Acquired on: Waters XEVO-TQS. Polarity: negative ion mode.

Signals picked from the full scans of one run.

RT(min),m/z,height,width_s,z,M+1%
0.22,267.666,4.7e6,42,-,-
0.40,268.050,4.6e6,24,-,-
0.44,200.829,5.5e6,47,-,-
0.53,156.975,4.7e6,32,-,-
0.57,246.091,1.9e7,18,-,-
0.57,245.771,1.7e7,34,-,-
0.57,245.835,1.5e7,42,-,-
0.57,245.643,1.4e7,16,-,-
0.57,158.960,9.8e6,32,-,-
0.57,245.451,7.1e6,103,-,-
0.57,246.347,5.6e6,16,-,-
0.62,158.768,1.1e7,63,-,-
0.62,158.832,1.0e7,32,-,-
0.62,159.024,1.0e7,32,-,-
0.62,158.896,1.0e7,29,-,-
0.62,158.703,8.6e6,32,-,-
0.62,159.152,8.4e6,32,-,-
0.62,158.447,6.1e6,37,-,-
0.62,374.765,4.9e6,42,-,-
0.66,239.177,1.2e7,18,-,-
0.66,238.793,1.2e7,13,-,-
0.66,238.921,1.1e7,13,-,-
0.66,239.113,9.5e6,18,-,-
0.66,239.049,9.1e6,24,-,-
0.66,238.985,8.5e6,18,-,-
0.66,239.305,8.1e6,8,-,-
0.66,159.088,8.1e6,32,-,-
0.66,238.857,6.6e6,21,-,-
0.70,158.639,8.4e6,34,-,-
0.70,158.511,8.3e6,32,-,-
0.70,158.575,7.0e6,37,-,-
0.70,263.633,4.7e6,42,-,-
0.75,116.833,1.5e7,29,-,-
0.75,325.281,1.4e7,11,-,-
0.75,339.237,1.3e7,11,-,-
0.75,339.045,1.1e7,11,-,-
0.75,339.173,1.1e7,11,-,-
0.75,338.853,1.1e7,11,-,-
0.75,325.409,1.1e7,11,-,-
0.75,339.365,9.5e6,16,-,-
